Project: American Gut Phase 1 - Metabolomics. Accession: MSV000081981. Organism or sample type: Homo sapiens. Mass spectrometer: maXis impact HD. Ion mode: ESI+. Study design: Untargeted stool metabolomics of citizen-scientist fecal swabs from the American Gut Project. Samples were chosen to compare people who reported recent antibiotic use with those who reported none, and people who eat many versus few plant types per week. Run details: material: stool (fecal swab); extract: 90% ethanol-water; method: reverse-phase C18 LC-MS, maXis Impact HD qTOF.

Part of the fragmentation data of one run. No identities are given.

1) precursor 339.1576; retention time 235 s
339.1574 100
153.0406 13
208.0988 13
294.2377 12
162.0310 11
288.1367 10
337.1103 10
238.0968 10
266.1205 9
263.0789 9
212.9529 9
332.9222 9
192.8799 8
211.9081 8

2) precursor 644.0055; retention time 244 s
644.0128 100
641.5025 18
602.0159 15
512.9675 12
87.0468 9
641.0412 9
590.7645 9
215.0207 8
641.3475 8
606.4069 7
620.4368 7
445.5383 7
304.0342 7
489.7787 7

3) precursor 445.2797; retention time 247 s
445.2782 100
421.0274 20
345.1223 12
390.1993 11
145.0610 11
427.2124 11
369.0470 10
192.8917 10
380.8511 9
386.9973 9
277.8299 9
283.0800 9
295.2009 9
357.8318 9

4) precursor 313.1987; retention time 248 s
313.1973 100
285.9766 12
295.0992 11
181.0115 9
281.8776 9
271.1517 8
121.0654 8
186.9287 8
149.0551 7
113.0665 7
286.9227 7
277.1195 6
285.1756 6
232.9246 5

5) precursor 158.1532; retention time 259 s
158.1520 100
79.0546 13
131.0885 11
151.9870 9
102.0930 9
142.9610 9
76.9280 7
155.0356 7
124.9986 5

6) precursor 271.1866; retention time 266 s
271.1870 100
206.8946 11
204.9318 8
161.0378 6
246.9886 6
229.0426 6

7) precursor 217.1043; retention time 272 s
217.1054 100
184.0580 13
196.9909 13
157.9050 9
206.0159 9
175.9561 9
187.1134 8
169.9890 7
191.0852 7
215.0828 6
101.0609 6
87.0550 5

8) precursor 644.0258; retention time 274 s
391.8150 100
586.8754 100
335.0202 97
481.0873 97
640.9913 92
359.2725 89
578.7922 89
467.5064 81
601.1743 75
547.1787 72
580.0351 72
562.1769 69
214.8770 67
404.1221 67

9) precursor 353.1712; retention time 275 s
353.1746 100
123.1168 8
108.0911 7
185.1140 7
338.9927 6
337.9810 6
202.1069 6
311.0756 6
196.9419 5
273.2162 5
205.9632 5
231.9457 5
292.8840 5
331.2138 5

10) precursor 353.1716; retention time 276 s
353.1723 100
339.0073 10
235.1291 8
144.9621 7
339.9510 6
230.1388 6
303.8852 6
250.9362 6
321.1694 6
347.0132 6
351.1753 6
351.2149 5
183.1204 5
195.1373 5

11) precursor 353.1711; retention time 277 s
353.1719 100
312.1327 8
128.9887 7
251.1618 6
329.0105 6
269.9380 6
277.9979 6
189.1569 5
241.1070 5
175.1464 5
340.8270 5
174.9226 5
206.0213 5
167.1785 5

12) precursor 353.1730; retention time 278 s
353.1715 100
218.2241 5
200.9366 5
329.0098 5
145.1005 5
320.8802 5
269.1122 4
351.1517 4
329.9904 4
81.0691 4
293.1312 4
303.1463 4
329.0525 3
187.9696 3

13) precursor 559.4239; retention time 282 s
541.3903 100
559.4178 71
117.0900 66
175.1336 41
542.4023 37
251.1879 35
291.2197 31
233.1773 28
168.0347 25
411.6777 24
482.5339 22
116.0495 22
252.1866 21
442.0490 21

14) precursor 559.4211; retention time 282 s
117.0903 100
349.2672 55
542.3989 55
291.2167 49
541.3865 41
235.9379 36
411.1576 34
519.2292 33
511.8767 32
447.3028 31
186.0931 29
213.0200 29
512.9831 28
210.9674 27

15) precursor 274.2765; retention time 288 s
274.2749 100
210.9155 8
256.2704 6
129.0650 6
252.9096 5
250.0946 5
138.0906 5
199.1086 4
257.1274 4
135.1138 4
161.1566 4
234.0668 4
185.0559 3
230.2458 3

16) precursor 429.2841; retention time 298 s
429.2817 100
133.0636 15
140.0707 11
251.1933 8
157.0808 8
388.2275 8
341.1075 7
117.0664 7
159.0244 6
248.2429 6
291.1269 6
425.1295 6
380.8952 6
309.1347 6

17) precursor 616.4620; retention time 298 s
245.9364 100
393.9714 91
289.9445 89
540.0024 81
309.9542 72
225.9308 70
616.4705 70
227.9247 68
175.1322 66
243.9408 64
351.9553 64
248.9179 60
331.9526 58
232.9186 55

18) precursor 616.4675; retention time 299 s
245.9382 100
117.0890 57
558.0195 49
287.9497 41
540.0076 41
415.9766 39
246.9279 38
269.9384 37
393.9784 35
248.9284 33
274.9345 33
333.9537 33
290.9290 33
599.4503 29

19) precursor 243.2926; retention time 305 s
243.2913 100
129.0694 29
235.9295 19
215.0783 18
141.1248 17
116.9856 13

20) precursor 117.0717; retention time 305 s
117.0698 100
116.0726 30

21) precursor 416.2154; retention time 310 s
119.0856 100
135.0791 16
120.0880 12
107.0866 6
416.2168 4

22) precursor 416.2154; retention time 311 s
119.0857 100
135.0799 13
120.0891 11
136.0823 4

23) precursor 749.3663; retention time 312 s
437.1909 100
438.2039 15
707.0610 15
619.0059 13
635.4312 12
383.0069 10
438.7196 10
705.9849 10
336.1602 10
618.8765 10
335.1688 9
397.9751 9
434.3098 9
573.1260 9

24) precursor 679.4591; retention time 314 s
679.4629 100
676.5146 13
617.9656 8
622.0510 7
650.6098 7
640.2206 6
257.0403 6
640.8646 6
380.0512 6
220.8857 6
619.0267 6
623.0331 6
187.0174 5
664.4293 5

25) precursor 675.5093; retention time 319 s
218.9182 100
117.0905 96
675.5107 86
657.4933 78
631.2114 71
79.0204 65
240.8938 65
658.4813 65
373.0123 53
257.8614 51
287.1443 51
631.0333 51
108.9939 49
313.0217 47

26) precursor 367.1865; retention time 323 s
367.1861 100
365.1313 12
206.0938 8
248.9590 8
173.0956 7
345.2060 7
164.9204 6
311.2131 6
214.9523 5
232.1149 5
241.0485 4
323.2086 4
359.9642 4
365.1680 4

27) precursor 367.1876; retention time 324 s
367.1872 100
365.1620 10
325.1152 6
286.6918 6
101.0060 5
199.1650 5
214.9869 5
365.3823 5
204.0947 4
209.1851 4
333.4085 4
327.0603 4
307.0788 4
343.9128 4

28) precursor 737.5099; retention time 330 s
737.5045 100
408.0163 11
730.8755 8
693.9968 8
325.3903 8
410.2628 7
541.4630 7
303.0694 7
242.9074 6
274.0919 6
483.0528 6
447.0510 6
677.0781 6
509.0117 6

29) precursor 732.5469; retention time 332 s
732.5388 100
117.0909 41
379.0696 20
563.9614 18
603.1905 16
106.9646 16
141.1021 15
730.1446 15
502.9464 13
160.1416 12
395.0958 12
273.1693 12
291.2260 12
132.0845 11

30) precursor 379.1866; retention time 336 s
379.1880 100
377.1744 18
183.1019 9
208.8974 9
228.1099 8
377.0769 8
303.0274 7
303.9398 7
333.0203 7
133.0858 6
331.2156 6
151.0897 6
320.1575 6
167.0367 6

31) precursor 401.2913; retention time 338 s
401.2890 100
378.0096 25
399.2420 14
133.9695 14
365.8234 10
377.0033 10
93.0564 9
207.2144 9
227.1684 9
117.9600 9
115.9618 8
329.8818 8
398.8860 8
354.1225 8

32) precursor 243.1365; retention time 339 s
228.1125 100
243.1345 100
226.1928 54
109.1019 46
85.1017 44
121.1026 42
141.1698 35

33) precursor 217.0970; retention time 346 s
163.1486 100
177.0408 94
102.0178 88
204.1142 88

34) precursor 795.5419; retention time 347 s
795.5485 100
457.0569 8
703.9361 8
117.0899 7
337.1441 7
451.1077 7
592.7815 7
788.9347 7
791.5584 7
774.5566 6
663.0295 6
754.0208 6
392.8343 5
467.3491 5

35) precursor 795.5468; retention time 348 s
795.5494 100
791.5861 5
765.6831 5
311.2927 5
710.0023 4
415.2428 4
296.2000 4
559.7489 4
97.0684 4
732.0721 4
348.9346 4
706.6794 4
729.9404 4
191.0928 3

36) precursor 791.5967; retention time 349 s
454.2208 100
791.5865 88
390.0774 83
789.5460 81
372.7856 79
291.2226 74
99.0756 64
175.1335 64
268.9023 62
299.0039 62
170.1181 60
422.9042 57
722.9059 57
706.9442 52

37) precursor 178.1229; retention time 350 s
178.1243 100
119.0510 27
91.0543 16
109.0334 9
135.9247 8
167.0145 6
118.9662 6

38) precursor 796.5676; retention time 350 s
286.1475 100
523.0288 100
371.1613 97
718.7596 88
133.9675 79
268.1240 79
419.2448 79
441.9672 76
630.9606 76
749.9330 76
747.4381 73
265.0783 70
721.9945 70
741.0486 70

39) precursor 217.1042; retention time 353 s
217.1042 100
184.1236 11
189.0683 9
154.0229 8
153.9368 7

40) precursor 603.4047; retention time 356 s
603.4118 100
156.0182 12
140.1428 11
419.9281 9
157.1208 9
437.0048 9
321.2165 8
125.0680 8
385.0358 8
267.0781 8
438.9894 8
442.1343 8
288.9208 7
269.1362 6

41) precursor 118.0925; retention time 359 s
115.0565 100

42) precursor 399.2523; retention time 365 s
299.1595 100
399.2542 64
199.0694 35
377.0071 12
184.9697 11
300.1648 9
346.9948 9
285.7874 8
367.9965 8
124.9970 8
133.0613 7
200.0721 7
281.0477 7
301.1732 7

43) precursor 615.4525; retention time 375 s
227.1987 100
89.0602 19
615.4483 18
597.4222 14
126.8698 14
84.0820 13
353.9684 13
599.4332 12
225.9214 11
454.8053 11
134.0843 10
168.0754 10
227.9236 10
228.2015 10

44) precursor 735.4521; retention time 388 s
735.4537 100
189.0397 12
691.4362 10
80.9512 10
299.1484 8
719.2760 8
384.2458 8
311.2922 7
647.3985 6
650.6425 6
440.2448 6
483.3549 6
733.4891 6
282.9113 6

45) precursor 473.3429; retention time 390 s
473.3424 100
419.2400 28
249.0413 14
471.3768 13
251.0482 12
433.9748 12
303.2314 11
109.1018 8
117.0892 8
425.2250 8
307.1071 8
359.2424 7
264.9794 6
453.3629 6

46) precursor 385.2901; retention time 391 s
385.2920 100
167.0848 12
127.1137 11
161.0890 11
288.2130 11
98.9189 10
365.3081 9
351.2927 8
215.1812 8
300.8979 8
355.0277 7
345.2344 7
383.3197 6
383.1995 6

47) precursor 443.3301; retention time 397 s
443.3304 100
329.2052 9
80.9467 9
381.1848 8
198.9075 7
265.0240 7
283.2159 7
160.9598 7
283.1041 7
400.8566 7
341.1976 6
308.1471 6
423.2010 5

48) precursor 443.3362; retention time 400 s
443.3354 100
420.5074 8
233.1512 7
242.0224 7
205.0980 6
248.2065 6
316.2239 6
401.1539 5
243.2831 5
202.0461 4

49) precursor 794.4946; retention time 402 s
794.4956 100
689.4449 22
741.3907 20
256.1657 19
791.5804 19
437.1392 18
742.4077 17
790.5596 17
400.7546 16
747.5121 16
298.8104 15
719.3315 15
758.1060 15
662.0646 14

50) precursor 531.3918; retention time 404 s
531.3845 100
480.7164 13
242.2802 10
310.0474 7
511.2229 7
457.0134 6
160.0056 6
348.9128 6
208.1052 5
368.9856 5
290.9267 5
312.2289 4
472.1574 4

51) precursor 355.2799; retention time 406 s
355.2821 100
331.3058 16
349.3097 10
333.3089 10
89.0431 9
75.0292 8
95.0847 8
131.0930 6
77.0075 6
84.0354 5
129.0752 5
229.1909 5
243.0660 5
351.1292 5

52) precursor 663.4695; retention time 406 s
663.4648 100
285.0214 53
622.0164 16
156.0119 12
247.1716 10
131.0836 9
240.8895 9
347.9703 9
117.0901 8
126.0994 8
337.1098 8
557.0021 8
175.0981 7
651.9967 7

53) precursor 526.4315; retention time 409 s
327.2029 100
89.0605 31
509.4097 22
133.0852 18
90.0634 16
328.2078 16
510.4113 13
524.4224 11
444.3441 10
416.0334 10
327.1543 9
134.0896 8
175.1362 8
177.1075 7

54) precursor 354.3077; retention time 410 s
331.3081 100
253.2901 67
268.1422 63
332.3074 60
273.2207 59
89.0392 54
113.0751 51
302.1871 49
313.2942 49
113.1311 46
161.1345 44
75.0274 43
111.0615 43
117.0711 40

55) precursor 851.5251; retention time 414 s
851.5374 100
548.6201 17
560.9788 11
621.2758 11
805.5458 11
341.6734 10
849.5681 9
133.0675 8
393.8824 8
810.9896 8
555.0076 7
753.2666 7
87.0457 7
564.9694 7

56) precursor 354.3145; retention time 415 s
331.3067 100
354.3167 32
349.3077 23
97.1012 17
332.3079 16
313.3172 16
133.9700 14
264.1775 14
331.2443 14
230.1405 14
145.0916 13
309.1239 13
75.0257 11
314.2953 11

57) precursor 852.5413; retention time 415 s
806.5396 100
375.2111 93
805.5051 85
748.4940 83
555.8476 80
825.6268 78
807.5604 76
807.9971 68
849.6007 68
410.7127 63
824.9238 61
245.1183 56
472.6861 56
830.8152 56

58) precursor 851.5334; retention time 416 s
851.5355 100
847.5853 15
203.1297 13
849.5754 10
304.0984 8
839.2127 8
341.1988 7
369.2242 7
407.2978 7
760.5611 7
81.0712 6
87.0450 6
88.0483 6
845.2134 6

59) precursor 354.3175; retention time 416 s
77.0059 100
332.3016 64
331.3035 60
149.0997 51
349.3104 48
75.0269 44
352.0065 41
117.0723 40
147.0843 37
166.0983 36
337.2021 36
149.0612 35
169.0905 32
129.0748 31

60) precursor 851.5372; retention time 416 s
851.5328 100
847.5883 10
349.2517 10
805.5254 9
808.5431 9
805.9487 8
808.0374 7
283.1620 6
333.1814 6
758.3856 5
87.0433 5
270.8605 5
82.9463 5
160.0389 5

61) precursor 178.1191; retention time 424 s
119.0498 100
91.0487 32
132.0036 18

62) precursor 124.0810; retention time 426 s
105.0672 100
105.0383 51

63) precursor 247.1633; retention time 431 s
124.0863 100
247.1669 29
212.1416 19
166.1133 11
203.1402 10
221.1476 8
206.1333 8
207.1473 8
121.0991 7
125.0931 7
107.9650 7
165.1170 6

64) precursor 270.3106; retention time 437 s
268.2331 100
86.1023 97
186.8831 83
204.8847 83
162.9425 70

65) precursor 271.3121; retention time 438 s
271.3144 100
171.0675 22
187.8498 22
95.0857 21
176.9605 19
158.1536 17
184.9611 17
172.1701 12
269.7210 11

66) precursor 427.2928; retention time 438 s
99.0839 100
200.2357 91
424.2198 89
220.8940 80
170.1550 77
258.0478 57
198.0754 48
384.7332 45
301.1751 43
372.1535 39
301.1445 36
347.8388 36

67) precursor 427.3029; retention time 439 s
427.3058 100
296.8644 10
425.2852 9
99.0824 6
284.8188 6
301.1377 6
425.2382 6
149.1297 5
262.8215 5
231.0843 5
131.0853 4
302.8097 4
342.7828 4
346.7833 3

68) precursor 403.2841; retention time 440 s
403.2849 100
401.2869 11
117.9875 11
378.9951 9
108.0903 7
271.7895 7
152.0457 6
368.0019 6
123.0886 6
261.1383 6
400.9237 6
338.8103 5

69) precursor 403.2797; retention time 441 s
401.2835 100
383.2198 69
262.1084 65
361.1965 63
85.0998 53
175.0361 53
333.1207 51
195.1232 47
334.1839 43
247.9389 41
303.8197 41
107.9641 39
143.0889 35

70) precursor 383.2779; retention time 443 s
383.2754 100
381.3376 15
215.0712 7
193.1115 7
342.7876 6
203.1364 5
148.1190 5
294.3191 5
247.1988 5
381.1791 5
359.3456 5
368.2769 4
304.2701 4
378.2744 4

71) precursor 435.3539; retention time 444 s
98.9846 100
267.1806 14
287.8252 10
398.7910 9
410.2778 8
128.1138 8
399.3304 8
100.9851 8
421.3513 7
81.0320 7
155.0081 7
407.3559 7
109.1036 6
116.9906 6

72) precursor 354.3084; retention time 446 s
331.3039 100
313.2937 27
131.0874 25
332.3027 22
314.2982 19
117.0690 8
235.9899 7
199.1656 6
310.2734 6
106.9763 6
310.3050 6
349.3092 5
105.0392 5
113.0788 5

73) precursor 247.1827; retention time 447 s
124.0859 100
148.0899 11
170.9987 5

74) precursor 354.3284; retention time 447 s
331.3029 100
117.0738 25
332.2989 17
313.2931 14
121.0693 11
310.3113 11
230.9529 10
111.0710 10
349.3041 9
137.1308 8
227.1855 8
241.1024 7
173.0893 7
287.2375 7

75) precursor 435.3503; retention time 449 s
98.9838 100
116.9968 19
239.1568 7
116.9697 7
194.9834 5
407.0492 5
156.9968 5
178.8795 5
290.8204 5
267.1554 4
415.3408 4

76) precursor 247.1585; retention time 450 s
124.0877 100
148.0854 11
206.1427 9
203.1387 9
125.0891 6

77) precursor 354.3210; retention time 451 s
331.3031 100
354.3235 42
131.0867 23
117.0731 23
129.0720 12
101.0435 12
235.9062 10
111.0607 10
313.2815 10
135.0861 9
284.2488 9
303.1664 9
145.1034 8
147.0865 8

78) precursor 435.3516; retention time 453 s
98.9849 100
310.3795 10
116.9949 9
417.2457 8
111.1192 8
229.0059 7
232.0158 7
433.3050 7
170.1867 6
267.1687 6
103.0741 6
358.3084 5
410.2707 5
365.8071 5

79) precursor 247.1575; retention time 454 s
124.0867 100
189.1190 17
207.1457 10
124.0657 9
148.0933 9
190.1288 8
187.0432 8
138.1280 6

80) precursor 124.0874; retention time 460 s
124.0868 100
124.0410 12
123.0832 7
123.1160 5

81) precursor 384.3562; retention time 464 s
338.3412 100
382.4516 17
339.3601 12
382.2936 8
382.4052 7
83.0875 6
369.2779 6
195.1818 5
322.2069 5
381.2834 5
303.3018 5
87.0425 5
97.0969 5
321.3107 5

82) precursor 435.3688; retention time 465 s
98.9846 100
267.1715 13
433.3016 10
116.9988 9
397.3401 4
431.9800 4
127.1458 4

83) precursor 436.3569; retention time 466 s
98.9846 100
267.1678 10
314.7137 7
177.1643 7
270.3062 7
198.9888 6
434.7404 6
116.9938 6
176.9745 6
146.9501 5
234.0043 5
236.1342 5

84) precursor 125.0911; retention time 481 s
125.0933 100
107.0634 19

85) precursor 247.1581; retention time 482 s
124.0867 100
125.0888 13
212.1473 9
231.1502 8
199.0808 7
221.1187 7
121.1013 6
165.1135 6
219.7993 5
118.9671 4

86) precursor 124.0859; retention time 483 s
124.0869 100
83.0621 4

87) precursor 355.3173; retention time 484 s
331.3028 100
313.2938 28
332.3042 23
99.0627 16
131.0894 16
117.0743 15
314.2962 14
333.2989 13
79.0218 10
353.2547 10
331.2567 8
134.1052 8
349.3141 8
344.0958 8

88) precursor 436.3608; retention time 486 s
98.9837 100
116.9918 12
267.1714 8
434.3007 6
270.1091 5
99.1170 5

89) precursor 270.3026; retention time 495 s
136.9176 100
161.0377 74
254.1340 59

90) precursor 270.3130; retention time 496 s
270.3129 100
127.1473 8
154.0462 6
252.1459 6
143.9735 6

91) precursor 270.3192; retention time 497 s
270.3165 100
180.1543 8
186.1066 6
251.1308 4
